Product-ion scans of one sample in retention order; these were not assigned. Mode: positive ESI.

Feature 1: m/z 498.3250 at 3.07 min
155.058:999 127.060:458 268.151:276 240.155:231 183.129:97 156.061:87 339.229:77 70.030:62 86.064:57 367.225:50 211.126:49 269.154:47 231.153:44 185.144:37

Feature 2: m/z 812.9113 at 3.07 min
263.125:999 812.911:984 264.128:162 166.064:124 681.842:114 682.344:109 405.173:104 588.301:95 326.161:92 341.172:83 169.111:82 197.109:76 781.411:75 780.911:74

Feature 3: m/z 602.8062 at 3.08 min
136.050:999 227.086:728 116.042:688 217.116:478 159.089:463 226.138:461 489.266:455 245.111:407 183.129:384 263.125:360 70.030:320 211.126:304 120.053:286 244.149:285

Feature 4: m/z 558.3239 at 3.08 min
263.125:999 360.183:931 136.050:303 183.129:248 361.186:232 217.116:169 264.128:169 70.030:168 229.137:154 337.213:147 244.149:116 171.127:112 199.124:110 211.125:107

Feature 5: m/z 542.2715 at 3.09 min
263.125:999 169.111:319 70.030:258 197.109:192 129.076:187 264.128:176 226.138:173 208.078:161 136.050:155 120.053:148 217.116:125 215.121:114 326.160:111 183.128:110

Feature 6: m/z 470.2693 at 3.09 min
229.138:999 70.030:197 155.058:182 410.244:153 342.193:149 230.141:148 183.129:123 127.060:96 467.269:86 342.694:80 263.125:75 360.183:72 390.722:57 211.126:48

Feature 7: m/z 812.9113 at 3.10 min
641.388:999 330.193:737 312.181:730 482.294:573 263.125:508 812.911:388 431.245:314 642.390:313 383.221:157 211.126:152 483.295:132 294.169:131 331.196:130 313.183:123

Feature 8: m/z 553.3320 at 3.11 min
326.197:999 229.138:876 226.139:388 215.121:293 217.116:290 185.072:249 389.211:225 200.120:223 167.060:215 327.200:209 129.076:196 70.030:176 233.079:161 245.113:121

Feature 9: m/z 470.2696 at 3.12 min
229.138:999 70.030:235 217.116:226 155.058:161 376.216:133 120.054:130 342.193:129 230.141:126 245.113:125 410.244:114 183.129:102 279.157:102 360.183:97 127.060:95

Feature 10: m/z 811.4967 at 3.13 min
312.181:999 330.192:927 641.386:718 431.244:417 482.293:371 211.126:360 263.125:357 183.128:269 199.088:246 642.390:244 294.169:242 268.151:229 811.494:220 383.220:182

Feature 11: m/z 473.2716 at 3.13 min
229.137:999 217.116:960 70.030:618 120.053:495 473.271:448 245.113:393 376.215:359 279.157:306 155.058:286 263.125:278 183.129:260 360.183:197 230.140:168 127.060:163

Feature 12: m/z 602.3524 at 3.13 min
279.121:999 211.126:513 183.128:378 263.125:210 280.124:178 70.030:169 602.354:157 324.217:97 86.064:95 129.076:90 197.109:85 226.101:82 212.128:75 392.211:74

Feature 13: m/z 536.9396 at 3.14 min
263.125:999 169.112:253 129.076:228 226.138:211 70.030:196 264.128:181 389.178:172 84.048:139 136.050:129 120.053:128 217.116:122 240.119:114 326.161:112 197.109:110

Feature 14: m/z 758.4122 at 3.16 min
344.173:999 588.302:330 227.086:292 217.116:209 345.176:178 245.113:151 589.304:119 302.159:115 268.152:110 199.089:93 758.413:88 491.246:75 229.102:65 244.114:61

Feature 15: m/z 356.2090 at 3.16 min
197.110:999 86.064:873 129.039:350 132.075:298 84.012:289 129.075:202 136.049:181 110.043:178 120.053:174 70.029:173 98.066:130 213.047:105 84.046:102 185.049:93

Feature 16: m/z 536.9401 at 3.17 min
263.125:999 169.112:260 129.076:237 226.138:226 70.030:221 264.128:175 389.178:167 84.048:151 136.050:146 120.053:138 217.116:127 197.109:121 240.119:115 166.064:108

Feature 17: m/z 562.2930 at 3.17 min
263.125:999 264.128:175 120.053:173 226.138:154 536.284:151 70.030:137 166.064:106 326.161:102 217.116:97 245.112:79 373.216:77 169.112:77 197.109:66 129.076:66

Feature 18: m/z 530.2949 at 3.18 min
229.138:999 155.058:465 127.060:300 230.141:156 70.030:87 284.125:75 120.053:73 302.138:54 183.129:46 156.061:44 217.116:35 376.215:32 274.142:31 245.113:24

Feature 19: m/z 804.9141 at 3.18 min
263.125:999 804.913:594 264.128:171 389.178:159 129.076:110 592.298:102 166.064:97 635.305:94 226.138:80 633.307:78 240.119:76 70.030:73 245.109:73 84.048:68

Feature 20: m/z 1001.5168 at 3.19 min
1001.516:999 594.325:344 365.210:183 337.214:134 772.405:134 595.328:104 230.097:99 741.397:64 773.409:57 744.413:51 984.492:42 261.109:36 366.213:35 577.298:30

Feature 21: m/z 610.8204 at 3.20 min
263.125:999 217.116:649 226.138:267 245.113:246 264.128:170 70.030:160 326.161:137 389.211:122 166.064:121 218.119:108 120.053:87 169.112:76 588.302:73 129.076:72

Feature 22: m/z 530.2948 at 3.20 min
229.138:999 155.058:504 127.060:343 70.030:161 230.141:144 120.054:120 183.129:106 217.116:90 284.123:80 156.060:56 244.150:56 337.213:55 302.137:53 136.050:53

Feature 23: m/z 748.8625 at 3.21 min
263.125:999 277.072:220 196.041:189 264.128:187 217.116:137 226.138:110 714.384:107 746.446:97 259.060:96 166.064:91 213.069:61 633.342:57 185.071:56 70.030:49

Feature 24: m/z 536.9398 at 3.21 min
215.121:999 211.126:773 229.138:626 183.129:387 263.125:340 324.218:165 70.030:143 169.111:113 216.124:110 310.201:109 328.213:97 197.109:94 212.129:84 129.076:79

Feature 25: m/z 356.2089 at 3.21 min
86.064:999 197.109:881 84.012:367 132.076:345 198.114:133 154.136:129 129.039:119 87.068:113 169.148:86 141.041:82 130.039:70 70.030:66 243.153:61 242.179:61

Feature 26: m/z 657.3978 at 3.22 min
360.183:999 263.125:464 361.186:227 199.125:136 264.128:77 171.127:73 197.109:48 459.255:43 169.112:31 195.093:31 362.188:28 126.028:25 70.030:25 298.200:24

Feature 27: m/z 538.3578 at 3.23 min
215.121:999 211.126:782 183.129:689 263.125:512 229.137:384 70.030:352 169.112:290 129.076:286 136.050:220 226.137:184 120.053:178 197.109:157 212.128:155 84.048:153

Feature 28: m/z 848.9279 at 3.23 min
341.172:999 263.125:272 244.114:216 342.176:204 684.349:150 825.919:143 826.421:122 474.206:77 848.916:70 685.352:60 488.248:56 826.923:54 245.115:41 264.128:38

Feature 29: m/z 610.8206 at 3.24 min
263.125:999 217.116:584 286.163:429 211.126:300 226.138:296 245.114:255 183.129:247 70.030:246 341.173:236 244.114:218 120.053:201 129.075:155 264.128:154 229.139:138

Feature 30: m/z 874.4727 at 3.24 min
874.474:999 351.194:470 478.262:402 379.190:334 450.266:159 266.100:107 479.265:103 352.196:93 591.348:87 380.192:75 263.124:64 289.150:56 341.172:54 183.129:54

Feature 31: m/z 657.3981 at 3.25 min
360.183:999 263.125:506 361.186:239 199.125:147 171.128:84 264.128:83 197.109:53 459.255:42 195.093:35 169.111:34 362.189:30 70.030:30 126.028:29 296.185:24

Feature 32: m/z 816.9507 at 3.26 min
816.950:999 351.194:764 478.262:547 379.190:495 450.267:245 266.100:214 352.197:152 479.266:138 183.129:128 380.193:119 326.197:104 263.126:103 591.350:88 530.339:84

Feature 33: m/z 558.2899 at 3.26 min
217.116:999 136.050:713 337.214:616 244.150:599 236.075:513 365.210:483 245.113:427 183.128:276 426.746:266 70.030:217 155.058:205 252.120:176 427.247:160 218.119:153

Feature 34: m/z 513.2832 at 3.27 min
245.098:999 455.260:282 171.127:280 120.053:257 342.171:243 70.030:210 229.138:162 427.265:149 246.103:146 217.116:138 472.288:132 195.094:109 199.125:106 358.204:103

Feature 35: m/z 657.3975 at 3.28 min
360.183:999 263.125:475 361.186:221 199.125:134 264.128:77 171.128:67 197.109:52 459.255:39 169.112:38 70.030:35 362.188:34 195.094:29 126.028:27 183.128:23

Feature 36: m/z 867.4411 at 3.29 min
426.172:999 525.243:617 230.097:371 427.174:240 526.246:191 638.331:166 497.247:157 263.125:149 343.187:99 297.108:95 298.108:91 244.114:78 341.173:70 639.333:64

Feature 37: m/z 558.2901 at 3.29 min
229.138:999 136.050:937 263.126:726 217.115:711 70.030:551 337.214:524 244.151:520 120.053:520 183.129:500 211.126:461 245.111:460 365.209:399 236.075:380 129.076:375

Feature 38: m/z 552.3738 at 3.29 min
439.286:999 183.129:761 211.126:728 342.229:338 440.290:309 70.030:260 229.138:228 326.197:186 86.064:170 263.125:165 308.186:164 120.053:132 126.028:122 230.097:110

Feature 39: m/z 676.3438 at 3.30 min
263.125:999 264.128:162 376.162:140 226.138:121 676.343:119 166.064:105 217.116:97 120.053:86 70.030:84 213.106:67 245.113:66 104.023:64 209.074:62 181.076:60

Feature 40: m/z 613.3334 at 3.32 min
136.050:999 608.377:878 352.197:819 217.116:757 351.194:702 244.150:552 337.214:454 380.192:414 365.210:408 183.128:374 609.379:363 266.100:298 245.112:280 379.190:270

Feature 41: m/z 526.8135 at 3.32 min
404.719:999 183.129:825 229.138:555 405.220:555 390.723:544 70.030:516 155.058:402 211.126:376 342.193:373 391.224:356 342.228:258 410.244:246 127.060:220 86.064:209

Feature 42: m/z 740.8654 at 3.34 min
263.125:999 217.116:192 264.128:180 714.384:138 226.138:134 233.079:134 245.113:103 166.064:94 610.821:89 185.072:72 611.322:71 261.076:68 70.030:62 351.194:56

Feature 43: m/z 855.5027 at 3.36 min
360.183:999 397.238:342 496.309:340 361.186:218 263.125:191 298.165:181 855.501:144 497.312:93 296.185:78 398.241:76 468.314:71 197.109:68 369.242:61 478.298:60

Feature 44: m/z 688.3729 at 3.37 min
169.112:999 437.197:907 338.125:629 409.202:600 197.109:252 116.042:248 550.285:230 438.200:223 568.333:193 229.138:177 573.314:157 568.834:150 410.205:149 339.128:119

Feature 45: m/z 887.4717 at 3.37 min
887.471:999 480.278:541 365.210:467 337.214:338 481.280:141 383.221:139 772.406:133 627.351:126 366.214:95 261.108:87 183.129:83 211.127:70 252.120:70 229.138:69

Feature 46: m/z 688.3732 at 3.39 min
169.112:999 437.197:880 338.125:651 409.202:611 197.109:273 116.043:267 438.201:231 550.284:210 568.333:195 573.313:149 410.205:147 568.834:131 229.138:130 339.128:118

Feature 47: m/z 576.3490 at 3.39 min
404.720:999 574.357:620 405.222:533 231.154:515 461.266:445 390.723:427 86.064:318 447.266:295 183.129:291 211.126:215 461.766:201 391.224:200 447.768:183 342.194:169

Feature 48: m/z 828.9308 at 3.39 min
341.172:999 244.114:240 673.339:234 434.198:205 342.175:188 226.102:156 644.341:119 526.267:113 674.342:101 645.344:100 531.254:80 406.202:70 436.250:70 323.161:66

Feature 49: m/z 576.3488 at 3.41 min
404.720:999 405.221:590 231.153:506 390.723:431 574.356:426 461.265:362 86.064:349 183.128:316 447.266:299 211.125:242 391.224:221 461.765:174 342.193:168 447.767:165

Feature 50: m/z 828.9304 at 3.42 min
341.172:999 673.339:232 244.114:224 434.198:198 342.175:188 226.102:157 644.341:112 526.267:109 645.343:101 674.342:99 531.254:81 406.202:70 436.250:69 616.346:64

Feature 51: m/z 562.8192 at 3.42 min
245.098:999 199.125:390 171.128:371 342.172:271 455.260:252 246.102:142 120.053:130 227.086:112 427.265:108 472.288:104 344.172:102 217.117:95 70.031:93 555.328:79

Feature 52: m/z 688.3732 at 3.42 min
169.111:999 437.197:635 338.124:559 409.202:458 229.138:350 197.109:299 116.043:266 263.125:239 136.050:237 70.030:216 608.377:194 199.124:191 438.199:184 244.114:177

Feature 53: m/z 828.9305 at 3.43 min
341.172:999 244.114:244 673.339:231 434.198:204 342.175:190 226.102:159 644.341:115 526.267:114 645.344:101 674.343:94 531.254:80 406.202:70 436.251:65 323.161:65

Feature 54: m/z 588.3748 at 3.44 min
245.113:999 217.116:668 211.126:597 183.129:554 358.204:512 120.053:264 588.374:238 86.064:204 324.218:203 471.294:184 231.154:178 246.116:170 441.301:155 359.207:142

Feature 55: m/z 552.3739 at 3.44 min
229.138:999 211.126:577 183.129:444 70.030:150 230.141:148 324.217:113 86.064:93 552.372:92 244.114:86 341.173:80 212.129:80 209.073:66 226.102:62 181.076:61

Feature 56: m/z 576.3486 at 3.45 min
229.138:999 404.720:482 263.125:426 231.153:375 360.182:374 70.030:348 183.128:342 86.064:289 390.722:267 120.053:251 461.266:246 211.126:237 574.322:204 405.219:200

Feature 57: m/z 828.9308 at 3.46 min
341.172:999 244.114:249 673.339:240 434.198:205 342.175:186 226.102:164 526.267:120 644.341:112 645.344:102 674.342:94 531.254:80 406.202:71 395.222:68 323.161:68

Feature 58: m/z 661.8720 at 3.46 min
245.098:999 583.323:194 496.310:190 397.238:157 246.101:124 298.164:98 455.261:85 584.326:78 342.172:77 497.312:59 70.030:52 360.183:50 355.153:46 296.185:44

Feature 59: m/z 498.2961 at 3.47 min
199.125:999 171.128:970 116.042:883 342.172:844 455.260:679 120.053:499 227.086:385 245.113:350 427.266:335 217.116:304 226.102:304 343.175:255 86.064:229 101.041:226

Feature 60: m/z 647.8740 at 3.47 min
360.183:999 263.125:559 361.186:233 541.296:127 264.128:109 183.129:78 211.126:76 523.284:63 229.138:59 440.244:59 197.109:55 155.058:48 296.186:47 70.030:45

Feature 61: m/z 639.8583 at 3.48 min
245.098:999 353.208:270 254.136:227 155.058:198 325.214:176 583.323:174 263.125:158 226.138:157 229.139:153 246.101:150 452.283:150 424.285:137 244.114:136 455.262:126

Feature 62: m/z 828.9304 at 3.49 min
341.172:999 244.114:266 673.339:223 434.198:211 342.175:187 226.102:166 526.267:107 645.344:107 644.340:107 674.342:91 531.254:77 406.201:73 395.222:67 323.161:65

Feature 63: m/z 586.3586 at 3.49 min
263.125:999 211.126:477 183.129:349 264.128:182 586.359:109 70.030:100 324.217:96 86.064:75 212.129:72 376.215:55 184.132:44 306.207:35 473.271:34 155.058:30

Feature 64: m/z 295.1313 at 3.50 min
120.053:999 222.110:186 130.039:157 113.006:102 103.025:85 121.056:83 131.046:50 91.023:41 205.081:31 85.008:28 148.052:24 223.115:24 267.135:20

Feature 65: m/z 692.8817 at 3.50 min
199.125:999 166.031:865 360.182:834 505.229:695 583.323:683 245.099:524 279.124:514 263.124:499 171.127:474 455.258:427 227.085:295 584.324:275 342.172:257 229.139:243

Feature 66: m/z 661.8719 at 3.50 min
229.138:999 245.098:992 360.183:562 263.125:496 183.128:306 189.068:213 211.126:176 583.320:172 70.030:170 397.239:168 86.063:161 496.308:151 361.186:134 230.142:130

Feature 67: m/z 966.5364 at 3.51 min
360.183:999 361.186:239 508.274:236 409.202:175 263.125:151 607.345:105 509.277:62 381.206:57 480.278:55 459.255:40 410.205:38 608.348:35 362.189:29 169.112:25

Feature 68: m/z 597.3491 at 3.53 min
496.309:999 116.042:791 397.237:789 342.171:620 227.086:528 298.165:496 455.261:468 226.101:461 583.322:422 86.064:372 497.312:323 593.365:292 297.176:291 242.134:282

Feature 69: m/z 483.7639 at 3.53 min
263.124:999 360.183:864 296.185:583 169.111:569 395.258:549 197.109:469 409.202:362 381.205:255 310.128:244 70.030:234 264.127:193 361.186:184 140.046:161 396.261:150

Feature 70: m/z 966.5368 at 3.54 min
360.183:999 361.186:213 508.274:209 409.202:145 263.125:128 607.345:90 509.277:54 480.278:48 381.206:46 459.256:34 410.205:31 608.348:30 362.189:27

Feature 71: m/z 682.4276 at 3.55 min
231.154:999 211.126:768 185.145:767 510.801:719 441.302:685 183.129:583 229.138:559 86.064:483 511.301:474 213.142:474 567.344:411 324.217:380 567.844:334 461.265:288

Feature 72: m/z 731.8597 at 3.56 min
263.125:999 226.139:201 264.128:167 714.384:143 217.116:140 166.064:104 340.123:96 70.030:80 715.387:65 169.112:64 245.112:51 360.183:48 209.074:47 326.160:43

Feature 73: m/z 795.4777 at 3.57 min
795.477:999 231.154:445 441.302:340 280.152:291 211.126:245 393.243:231 680.394:212 326.161:207 439.250:203 183.129:200 680.897:190 86.064:182 736.937:174 421.238:167

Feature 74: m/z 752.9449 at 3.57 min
360.183:999 263.125:289 361.186:234 751.438:57 264.128:47 638.352:41 459.255:35 362.189:34 211.126:28 195.093:22

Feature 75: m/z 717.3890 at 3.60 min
245.098:999 409.202:585 583.323:580 508.274:553 381.206:274 584.326:218 169.112:187 607.345:174 455.261:170 509.277:169 310.129:159 480.278:148 410.205:144 246.101:132

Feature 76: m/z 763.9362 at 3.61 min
360.183:999 707.393:553 707.895:468 763.936:344 263.125:269 361.186:247 211.126:233 183.128:227 708.395:224 708.896:70 382.167:59 70.030:56 658.868:50 126.028:49

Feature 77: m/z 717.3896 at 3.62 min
245.098:999 409.202:587 508.273:524 583.323:519 381.206:278 584.324:214 169.111:199 455.261:168 310.129:165 509.277:153 410.205:148 607.345:147 480.278:143 246.101:140

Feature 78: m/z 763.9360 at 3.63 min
360.183:999 707.393:547 707.895:478 763.936:368 263.125:255 211.126:235 361.186:227 183.129:221 708.396:219 708.897:71 382.166:60 70.030:57 308.186:53 658.866:52

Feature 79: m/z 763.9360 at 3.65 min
360.183:999 707.894:490 707.393:488 263.125:292 763.935:274 183.128:240 361.186:235 708.394:234 211.126:215 189.067:81 708.897:76 382.166:62 70.030:53 126.028:50

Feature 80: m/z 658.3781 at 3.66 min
245.098:999 583.323:404 342.171:229 455.261:223 246.102:159 584.324:150 472.289:113 70.030:97 638.351:89 427.265:88 169.112:87 120.053:82 211.127:76 183.129:76

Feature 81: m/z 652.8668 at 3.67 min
409.202:999 508.274:717 583.323:686 169.112:534 381.206:523 455.261:459 342.172:454 116.043:394 310.129:383 584.326:254 410.205:236 227.086:235 509.278:224 607.345:217

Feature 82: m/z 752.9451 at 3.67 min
360.183:999 263.125:324 361.187:238 751.439:54 264.129:53 638.352:36 362.189:36 459.256:30 211.126:27 197.109:24 70.030:22 195.093:21 183.129:21 308.187:21

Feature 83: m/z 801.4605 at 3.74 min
437.196:999 169.112:637 342.230:582 409.203:506 338.126:468 211.126:349 183.129:345 550.285:292 438.203:219 197.110:196 410.206:176 343.233:139 607.309:130 70.030:126

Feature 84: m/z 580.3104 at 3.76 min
169.112:999 86.064:792 118.058:433 70.030:387 231.154:387 500.284:355 424.209:343 195.057:285 197.110:268 338.125:224 213.069:199 167.060:182 241.066:177 72.047:166

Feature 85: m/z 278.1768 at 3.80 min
191.066:999 233.116:765 218.091:723 117.042:675 105.040:568 205.082:550 91.023:481 155.062:397 278.177:388 179.064:342 204.074:314 203.066:295 178.057:281 192.071:263

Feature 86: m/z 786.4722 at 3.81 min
231.154:999 441.302:581 211.126:546 183.129:456 393.243:436 86.064:418 478.263:406 360.182:348 324.218:305 421.239:303 566.316:277 280.152:244 552.318:222 442.305:209

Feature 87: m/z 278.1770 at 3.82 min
191.066:999 233.116:698 117.042:670 218.091:659 105.041:582 205.082:544 91.023:523 155.062:392 179.064:359 203.067:335 278.177:329 204.074:322 178.056:313 192.071:267

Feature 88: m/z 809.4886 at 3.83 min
473.272:999 360.183:445 474.275:316 376.215:118 361.186:98 342.171:72 263.125:56 475.277:55 751.436:55 245.112:42 572.341:41 189.066:37 638.354:36 279.157:33

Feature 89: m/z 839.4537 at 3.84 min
508.274:999 409.202:752 583.323:472 607.344:426 381.206:315 489.234:303 509.276:296 480.278:229 227.086:189 584.325:169 410.205:169 608.347:156 169.111:149 310.129:144

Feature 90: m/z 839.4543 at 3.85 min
508.274:999 409.202:859 583.324:480 607.345:443 381.206:329 489.234:283 509.277:272 227.086:221 480.278:219 169.111:206 584.326:194 410.205:185 310.129:179 608.348:154

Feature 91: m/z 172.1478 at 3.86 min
172.148:999 102.061:874 85.032:99 84.047:74 170.060:54

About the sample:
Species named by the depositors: Skin microbe isolates
MS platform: impact HD
Study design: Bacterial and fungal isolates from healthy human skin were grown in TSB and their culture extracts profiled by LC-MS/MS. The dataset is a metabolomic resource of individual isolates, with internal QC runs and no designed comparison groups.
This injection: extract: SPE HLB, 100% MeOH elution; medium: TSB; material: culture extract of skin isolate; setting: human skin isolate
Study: Human Skin Microbiome Isolates
